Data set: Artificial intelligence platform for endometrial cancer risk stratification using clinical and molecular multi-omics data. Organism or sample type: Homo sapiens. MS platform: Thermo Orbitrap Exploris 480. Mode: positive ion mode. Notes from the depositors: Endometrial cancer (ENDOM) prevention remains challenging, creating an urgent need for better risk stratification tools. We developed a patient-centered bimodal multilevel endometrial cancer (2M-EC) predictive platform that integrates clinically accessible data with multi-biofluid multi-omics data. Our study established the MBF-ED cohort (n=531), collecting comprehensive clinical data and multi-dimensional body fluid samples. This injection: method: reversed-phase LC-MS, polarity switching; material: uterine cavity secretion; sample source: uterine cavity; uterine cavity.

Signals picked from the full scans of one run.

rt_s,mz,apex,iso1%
257,387.729,2.5e6,41
257,608.345,2.3e6,107
257,668.343,2.1e6,52
257,451.887,1.0e6,55
257,884.445,7.7e5,-
257,475.605,6.4e5,-
258,123.117,2.8e6,-
258,107.086,1.6e6,-
258,817.393,9.2e5,47
258,774.450,8.2e5,44
258,705.838,7.2e5,67
258,677.327,7.0e5,88
258,347.160,4.5e6,21
258,545.328,3.7e6,27
258,529.229,2.6e6,32
258,626.803,1.1e6,-
258,654.867,1.0e6,65
258,369.142,1.0e6,-
258,550.283,9.7e5,45
258,642.342,9.0e5,95
258,621.288,8.7e5,53
258,551.211,7.0e5,-
259,652.411,8.3e6,32
259,490.322,4.1e6,24
259,657.366,2.2e6,36
259,530.756,1.6e6,46
259,318.196,1.2e6,-
259,326.709,1.1e6,-
259,262.111,7.3e5,-
259,282.168,7.2e5,-
259,635.385,6.9e5,-
259,488.308,6.6e5,-
259,495.278,6.5e5,-
260,210.058,1.6e6,-
260,190.090,7.6e5,-
260,652.985,7.3e5,-
260,645.339,6.9e5,-
260,496.340,8.7e5,-
261,456.245,1.1e6,23
261,703.362,1.0e6,42
262,696.437,5.9e6,36
262,589.355,2.8e6,27
262,348.722,1.9e6,36
262,701.392,1.6e6,39
262,357.236,8.6e5,33
262,566.312,8.5e5,-
262,594.309,8.3e5,-
262,534.348,4.3e6,26
262,539.304,7.5e5,-
262,750.872,7.4e5,100
262,730.410,7.3e5,28
263,431.273,7.2e5,-
264,494.248,1.7e6,75
264,740.464,3.7e6,38
264,347.124,3.6e6,16
264,370.736,2.1e6,41
264,379.249,1.6e6,36
264,362.222,9.9e5,-
264,745.419,9.5e5,44
265,632.023,5.8e6,105
265,633.382,2.0e6,45
265,572.340,9.1e5,35
265,123.080,7.9e5,-
266,98.975,7.1e6,-
266,578.375,5.3e6,29
266,277.118,1.2e6,-
266,480.214,7.4e5,-
266,583.331,7.0e5,-
266,445.265,7.0e5,-
266,603.791,6.6e5,64
266,453.286,6.6e5,51
266,611.969,3.6e6,98
266,784.490,3.5e6,39
266,392.749,2.9e6,35
266,401.262,2.7e6,50
266,549.295,2.4e6,99
266,823.438,2.3e6,92
266,459.479,1.3e6,37
266,632.303,1.2e6,92
266,459.730,8.7e5,-
266,384.235,8.5e5,-
266,564.265,8.1e5,37
266,395.226,7.7e5,-
266,373.244,7.6e5,-
266,107.086,7.4e5,-
266,426.732,6.8e5,-
267,675.817,4.7e6,72
267,167.107,1.3e6,-
267,686.808,1.2e6,73
267,207.099,1.1e6,-
267,917.449,1.0e6,104
267,789.446,9.7e5,-
267,121.101,9.3e5,-
267,139.112,8.3e5,-
268,645.651,1.6e6,87
268,660.302,1.3e6,28
268,678.867,9.8e5,84
268,534.266,9.8e5,-
268,534.015,8.9e5,-
268,475.298,6.4e5,-
